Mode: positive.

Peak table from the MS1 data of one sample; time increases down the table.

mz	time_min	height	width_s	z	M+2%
449.951	1.50	7.0e1	4	-	-
113.028	1.50	7.0e1	5	-	-
143.040	1.50	4.7e1	3	-	-
230.982	1.51	6.9e1	5	-	-
222.059	1.51	4.4e1	4	-	-
187.105	1.51	3.1e1	10	-	-
263.949	1.51	2.3e1	7	-	-
157.016	1.51	8.2e1	5	-	-
440.955	1.51	7.7e1	4	-	-
589.029	1.51	2.5e1	5	-	-
407.013	1.52	6.1e1	3	-	-
189.121	1.52	4.6e1	3	-	-
147.031	1.52	4.4e1	5	-	-
435.949	1.52	2.1e1	6	-	-
338.079	1.53	5.2e1	4	-	-
248.024	1.53	3.1e1	3	-	-
568.100	1.53	2.9e1	5	-	-
406.124	1.54	4.4e1	3	-	-
201.951	1.54	2.8e1	10	-	-
673.129	1.55	7.8e1	5	-	-
544.089	1.56	4.0e1	6	-	-
113.968	1.57	2.4e1	5	-	-
346.109	1.57	1.7e1	6	-	-
128.957	1.60	2.7e1	4	-	-
246.137	1.60	1.7e1	3	-	-
211.958	1.61	1.7e1	2	-	-
121.068	1.62	1.6e1	4	-	-
130.972	1.64	2.5e1	11	-	-
127.044	1.65	2.2e1	13	-	-
275.986	1.67	1.6e1	4	-	-
128.954	1.69	2.5e1	7	-	-
139.003	1.69	1.9e1	11	-	-
158.962	1.72	4.3e1	17	-	-
113.971	1.73	2.4e1	9	-	-
121.066	1.74	2.1e1	8	-	-
127.041	1.77	2.4e1	8	-	-
143.960	1.77	1.7e1	5	-	-
128.957	1.78	2.5e1	4	-	-
121.070	1.78	2.4e1	5	-	-
124.053	1.80	3.5e1	4	-	-
148.057	1.80	2.0e1	6	-	-
130.974	1.81	2.4e1	4	-	-
538.093	1.82	2.7e1	6	-	-
141.963	1.83	5.5e1	19	-	-
333.119	1.83	4.9e1	3	-	-
229.151	1.84	7.9e1	13	-	-
113.038	1.84	7.6e1	5	-	-
128.954	1.84	2.1e1	8	-	-
113.040	1.84	7.7e1	3	-	-
205.119	1.85	2.3e1	4	-	-
524.164	1.86	3.5e1	3	-	-
275.008	1.86	2.1e1	6	-	-
119.052	1.87	6.2e1	5	-	-
166.059	1.88	7.6e1	5	-	-
289.966	1.88	7.2e1	6	-	-
189.959	1.88	3.7e1	6	-	-
308.076	1.89	7.9e1	4	-	-
355.059	1.89	5.7e1	3	-	-
189.954	1.89	4.4e1	5	-	-
113.968	1.89	4.2e1	13	-	-
152.057	1.89	6.4e1	5	-	-
290.970	1.89	4.9e1	4	-	-
219.131	1.89	4.4e1	4	-	-
213.976	1.89	3.6e1	6	-	-
170.049	1.89	3.4e1	4	-	-
169.016	1.92	2.8e1	7	-	-
142.054	1.92	1.6e1	4	-	-
260.153	1.96	5.8e1	4	-	-
247.123	1.99	4.3e1	7	-	-
121.068	1.99	3.0e1	5	-	-
311.109	2.00	3.1e1	3	-	-
116.075	2.02	3.2e1	5	-	-
516.193	2.02	1.5e1	4	-	-
780.254	2.03	3.2e1	3	-	-
288.194	2.04	3.2e1	4	-	-
193.124	2.04	2.2e1	3	-	-
186.078	2.06	2.1e1	4	-	-
141.962	2.10	5.3e1	32	-	-
128.954	2.10	3.3e1	10	-	-
450.098	2.10	1.7e1	3	-	-
158.006	2.11	2.1e1	7	-	-
184.058	2.12	4.1e1	3	-	-
422.089	2.14	3.5e1	2	-	-
464.058	2.15	3.9e1	5	-	-
130.970	2.16	4.1e1	13	-	-
123.050	2.16	1.7e1	3	-	-
203.077	2.19	3.3e1	4	-	-
483.071	2.19	1.7e1	4	-	-
481.076	2.20	7.4e1	4	-	-
274.169	2.21	2.0e1	3	-	-
150.058	2.22	7.3e1	3	-	-
186.952	2.22	2.0e1	4	-	-
307.062	2.23	1.8e1	3	-	-
201.117	2.25	2.0e1	4	-	-
268.093	2.25	1.6e1	4	-	-
203.134	2.26	8.2e1	3	-	-
335.113	2.26	4.5e1	4	-	-
489.222	2.27	3.2e1	2	-	-
206.101	2.27	2.1e1	3	-	-
296.113	2.27	3.0e1	3	-	-
111.026	2.28	1.7e1	12	-	-
540.085	2.30	3.4e1	4	-	-
120.087	2.30	1.6e1	5	-	-
140.048	2.30	1.6e1	2	-	-
141.057	2.31	1.7e1	3	-	-
375.182	2.31	1.5e1	7	-	-
189.123	2.33	6.0e1	3	-	-
286.132	2.33	4.7e1	4	-	-
128.956	2.33	4.2e1	9	-	-
283.117	2.33	6.4e1	3	-	-
331.182	2.33	2.2e1	5	-	-
158.003	2.35	2.7e1	11	-	-
243.044	2.36	2.2e1	8	-	-
139.037	2.37	2.6e1	7	-	-
314.169	2.37	2.2e1	5	-	-
275.089	2.37	2.2e1	5	-	-
128.953	2.38	4.1e1	4	-	-
271.069	2.38	2.1e1	4	-	-
294.136	2.38	1.9e1	3	-	-
271.061	2.38	1.8e1	5	-	-
158.962	2.39	6.8e1	29	-	-
114.976	2.40	1.5e1	10	-	-
179.046	2.41	3.7e1	5	-	-
143.040	2.41	1.7e1	4	-	-
328.184	2.43	2.5e1	3	-	-
169.050	2.44	4.8e1	3	-	-
187.057	2.44	2.4e1	4	-	-
128.955	2.46	3.2e1	8	-	-
234.074	2.46	1.8e1	4	-	-
288.181	2.49	2.9e1	3	-	-
116.072	2.50	3.8e1	3	-	-
279.091	2.51	5.2e1	3	-	-
158.007	2.53	1.9e1	3	-	-
322.198	2.54	3.1e1	3	-	-
103.060	2.55	5.3e1	4	-	-
149.060	2.55	6.8e1	3	-	-
745.315	2.55	4.6e1	5	-	-
452.144	2.55	3.0e1	3	-	-
137.062	2.59	8.4e1	2	-	-
128.959	2.59	3.3e1	6	-	-
434.140	2.60	5.2e1	6	-	-
434.131	2.60	4.8e1	3	-	-
206.044	2.60	3.1e1	3	-	-
222.070	2.61	1.5e1	4	-	-
332.174	2.62	2.4e1	3	-	-
252.066	2.63	2.5e1	3	-	-
383.994	2.64	2.0e1	3	-	-
369.982	2.65	7.4e1	3	-	-
137.029	2.65	3.1e1	2	-	-
132.100	2.65	2.4e1	3	-	-
155.035	2.66	5.0e1	4	-	-
111.024	2.66	2.0e1	7	-	-
132.105	2.66	1.8e1	4	-	-
171.065	2.66	2.3e1	3	-	-
265.108	2.66	2.1e1	2	-	-
282.145	2.66	2.1e1	4	-	-
157.133	2.66	1.8e1	4	-	-
165.057	2.67	3.6e1	4	-	-
123.047	2.67	2.7e1	3	-	-
308.077	2.70	6.4e1	8	-	-
130.013	2.70	1.6e1	7	-	-
319.020	2.71	1.7e1	4	-	-
173.134	2.73	3.9e1	5	-	-
158.002	2.73	2.9e1	5	-	-
141.962	2.74	5.3e1	13	-	-
331.185	2.74	2.5e1	3	-	-
158.079	2.76	2.9e1	3	-	-
246.137	2.77	3.5e1	4	-	-
247.125	2.77	2.2e1	4	-	-
219.048	2.77	4.7e1	3	-	-
243.130	2.78	3.4e1	3	-	-
158.084	2.78	2.2e1	6	-	-
516.207	2.79	2.8e1	5	-	-
346.188	2.83	2.5e1	3	-	-
102.019	2.84	1.6e1	16	-	-
158.004	2.85	2.9e1	5	-	-
132.103	2.86	3.7e1	3	-	-
141.965	2.87	4.2e1	3	-	-
128.954	2.88	3.5e1	10	-	-
401.179	2.88	1.5e1	4	-	-
158.961	2.88	7.4e1	18	-	-
189.123	2.88	3.4e1	3	-	-
111.023	2.89	2.3e1	12	-	-
231.168	2.90	7.1e1	3	-	-
360.196	2.91	3.8e1	4	-	-
342.197	2.93	4.7e1	3	-	-
335.098	2.93	5.6e1	3	-	-
158.003	2.94	3.4e1	4	-	-
332.203	2.96	3.5e1	2	-	-
141.961	2.98	4.2e1	11	-	-
158.007	3.03	3.1e1	8	-	-
113.967	3.04	5.3e1	7	-	-
136.063	3.04	3.1e1	3	-	-
130.014	3.04	1.7e1	14	-	-
185.161	3.05	1.5e1	2	-	-
206.044	3.06	3.6e1	3	-	-
197.995	3.07	2.4e1	4	-	-
116.078	3.09	1.7e1	6	-	-
236.143	3.10	5.0e1	4	-	-
406.039	3.10	2.2e1	3	-	-
157.083	3.11	1.5e1	6	-	-
265.146	3.13	6.8e1	2	-	-
128.956	3.14	3.3e1	6	-	-
116.073	3.14	1.8e1	8	-	-
113.969	3.15	6.0e1	76	-	-
597.104	3.15	1.9e1	6	-	-
141.962	3.16	4.5e1	6	-	-
159.092	3.19	3.3e1	3	-	-
303.132	3.20	8.1e1	2	-	-
192.063	3.20	2.5e1	5	-	-
209.092	3.21	3.6e1	5	-	-
443.005	3.21	1.9e1	3	-	-
420.118	3.22	4.7e1	4	1	-
377.167	3.23	1.7e1	4	-	-
237.118	3.25	6.0e1	3	-	-
130.970	3.25	4.8e1	41	-	-
599.127	3.25	3.7e1	2	-	-
115.080	3.26	2.8e1	3	-	-
727.150	3.27	5.1e1	4	-	-
128.955	3.29	4.1e1	5	-	-
111.024	3.29	2.1e1	14	-	-
277.107	3.31	4.2e1	4	-	-
513.026	3.32	2.6e1	2	-	-
436.118	3.32	2.5e1	3	-	-
441.075	3.32	2.1e1	4	-	-
757.155	3.34	7.0e1	3	-	-
128.951	3.34	3.4e1	4	-	-
205.089	3.35	3.5e1	6	-	-
573.222	3.35	2.2e1	4	-	-
605.163	3.36	1.6e1	2	-	-
599.118	3.37	8.3e1	5	-	-
347.113	3.38	3.7e1	3	-	-
744.148	3.38	1.5e1	4	-	-
743.128	3.39	2.9e1	6	-	-
114.097	3.39	1.9e1	3	-	-
551.878	3.40	4.8e1	4	3	-
465.105	3.42	2.3e1	4	-	-
147.044	3.44	2.6e1	3	-	-
111.023	3.44	2.2e1	8	-	-
303.133	3.45	4.7e1	3	-	-
130.010	3.45	1.7e1	6	-	-
141.964	3.46	3.6e1	20	-	-
307.167	3.47	4.6e1	2	-	-
113.968	3.48	5.6e1	30	-	-
316.207	3.48	5.0e1	3	-	-
102.021	3.48	1.7e1	5	-	-
128.956	3.48	3.9e1	5	-	-
583.130	3.50	3.1e1	4	-	-
141.961	3.52	3.8e1	12	-	-
371.125	3.52	1.6e1	3	-	-
128.953	3.54	3.7e1	7	-	-
186.956	3.54	2.5e1	13	-	-
594.763	3.55	5.2e1	2	-	-
743.143	3.55	5.2e1	3	-	-
457.082	3.55	5.1e1	4	-	-
163.097	3.55	4.8e1	3	-	-
363.088	3.55	4.7e1	3	-	-
117.096	3.55	4.7e1	2	-	-
130.968	3.57	3.2e1	3	-	-
436.153	3.58	2.3e1	4	-	-
130.971	3.59	4.8e1	4	-	-
338.529	3.59	2.2e1	4	-	-
102.020	3.59	1.6e1	3	-	-
1163.214	3.60	8.4e1	2	-	-
1214.105	3.60	8.1e1	3	-	-
603.090	3.60	6.6e1	3	-	-
597.107	3.60	4.7e1	3	-	-
680.026	3.60	4.5e1	2	1	-
495.255	3.61	2.4e1	5	-	-
461.081	3.61	1.5e1	6	-	-
693.032	3.63	3.0e1	5	-	-
427.129	3.63	2.8e1	4	-	-
130.161	3.64	1.7e1	5	-	-
436.147	3.65	2.8e1	3	-	-
178.064	3.65	2.6e1	4	-	-
368.094	3.65	2.2e1	3	-	-
727.147	3.66	5.6e1	5	-	-
845.128	3.66	1.9e1	3	-	-
479.048	3.66	1.7e1	3	-	-
293.105	3.68	8.1e1	3	-	-
111.023	3.68	2.4e1	10	-	-
158.006	3.69	3.0e1	8	-	-
263.135	3.70	3.4e1	2	-	-
616.221	3.70	3.1e1	4	-	-
243.040	3.71	7.6e1	4	-	-
773.154	3.71	5.8e1	4	-	-
402.145	3.71	3.6e1	3	-	-
130.969	3.72	4.9e1	11	-	-
113.971	3.74	5.4e1	12	-	-
437.172	3.74	4.7e1	4	-	-
186.959	3.74	2.6e1	5	-	-
128.956	3.75	3.7e1	10	-	-
130.012	3.75	2.1e1	8	-	-
744.138	3.77	2.2e1	4	-	-
597.109	3.78	7.1e1	9	1	-
318.018	3.78	2.3e1	4	-	-
433.083	3.78	1.7e1	4	-	-
1216.116	3.79	8.1e1	3	-	-
603.091	3.80	8.5e1	7	1	-
585.111	3.80	7.6e1	7	-	-
607.564	3.80	6.5e1	4	-	-
1794.165	3.80	4.6e1	4	-	-
1773.243	3.80	4.2e1	2	-	-
609.068	3.80	3.6e1	4	-	-
619.064	3.80	2.8e1	2	-	-
581.673	3.81	6.7e1	3	-	-
1744.256	3.81	6.0e1	3	-	-
1796.200	3.81	4.3e1	3	-	-
1184.192	3.81	3.4e1	3	-	-
1199.157	3.81	2.4e1	3	-	-
1213.107	3.81	2.2e1	5	-	-
675.050	3.82	3.2e1	3	-	-
728.159	3.83	3.3e1	2	-	-
111.021	3.84	1.8e1	3	-	-
607.551	3.85	5.0e1	3	-	-
351.149	3.85	4.0e1	2	-	-
338.534	3.85	3.0e1	3	-	-
634.512	3.85	1.7e1	6	-	-
635.024	3.86	5.8e1	6	-	-
609.058	3.86	3.4e1	3	-	-
1779.237	3.86	1.7e1	4	-	-
422.134	3.88	8.4e1	3	-	-
341.120	3.88	4.6e1	3	-	-
385.112	3.91	6.8e1	3	-	-
757.137	3.91	5.0e1	3	-	-
723.026	3.91	4.7e1	4	-	-
113.970	3.91	3.8e1	4	-	-
1245.145	3.92	4.9e1	3	-	-
486.232	3.92	2.3e1	3	-	-
1277.122	3.92	4.6e1	3	-	-
1224.213	3.92	2.5e1	3	-	-
442.104	3.92	1.9e1	4	-	-
650.065	3.92	1.6e1	3	-	-
447.063	3.93	5.3e1	3	-	-
627.108	3.93	5.3e1	2	-	-
333.026	3.93	2.7e1	4	-	-
545.005	3.94	4.2e1	3	-	-
516.109	3.95	3.6e1	5	-	-
787.148	3.96	6.1e1	3	-	-
640.227	3.97	6.5e1	3	1	-
1279.452	3.97	1.5e1	3	-	-
102.016	3.97	1.5e1	10	-	-
757.155	3.97	7.9e1	4	-	-
177.050	3.97	2.5e1	4	-	-
640.736	3.97	2.4e1	3	2	-
128.958	3.99	3.0e1	6	-	-
291.166	4.00	8.3e1	3	-	-
128.953	4.00	3.6e1	8	-	-
111.023	4.00	2.8e1	7	-	-
110.022	4.00	1.8e1	4	-	-
632.262	4.01	2.3e1	3	-	-
442.103	4.02	7.8e1	3	-	-
177.056	4.02	1.5e1	3	-	-
191.140	4.03	8.2e1	2	-	-
406.178	4.03	3.0e1	4	-	-
173.132	4.03	2.2e1	2	-	-
416.203	4.03	5.0e1	3	-	-
660.761	4.03	3.8e1	3	-	-
141.960	4.03	3.5e1	10	-	-
272.104	4.04	7.0e1	3	-	-
665.027	4.04	4.4e1	4	-	-
593.100	4.04	2.2e1	6	-	-
1747.192	4.05	7.9e1	3	-	-
592.075	4.05	6.6e1	2	-	-
445.084	4.06	3.8e1	3	-	-
499.105	4.06	1.6e1	3	-	-
587.095	4.07	8.4e1	4	-	-
1521.142	4.08	4.8e1	4	-	-
564.120	4.08	1.9e1	5	-	-
435.991	4.08	3.5e1	5	-	-
699.058	4.08	2.8e1	3	-	-
481.949	4.08	2.6e1	4	-	-
787.171	4.09	8.0e1	4	-	-
640.228	4.09	1.9e1	4	-	-
612.124	4.11	6.4e1	4	-	-
432.077	4.12	2.3e1	2	-	-
691.269	4.14	3.6e1	4	-	-
141.967	4.14	2.6e1	3	-	-
141.059	4.15	3.3e1	4	-	-
310.026	4.15	3.1e1	3	-	-
1748.226	4.15	2.9e1	2	-	-
642.234	4.15	1.9e1	3	-	-
619.023	4.16	5.9e1	3	-	-
664.020	4.16	4.7e1	5	-	-
1152.187	4.16	3.4e1	3	-	-
1185.147	4.16	3.3e1	4	-	-
330.534	4.16	2.5e1	5	-	-
1182.112	4.17	7.6e1	4	1	-
603.070	4.17	5.0e1	3	-	-
445.095	4.17	3.5e1	3	-	-
565.680	4.17	2.6e1	5	-	-
232.186	4.18	2.8e1	3	-	-
588.114	4.18	2.8e1	6	-	-
620.036	4.18	2.0e1	3	-	-
181.050	4.19	7.3e1	3	-	-
159.101	4.19	4.2e1	3	-	-
564.731	4.19	2.8e1	5	-	-
199.058	4.19	2.5e1	3	-	-
179.051	4.19	1.8e1	5	-	-
111.021	4.19	1.7e1	7	-	-
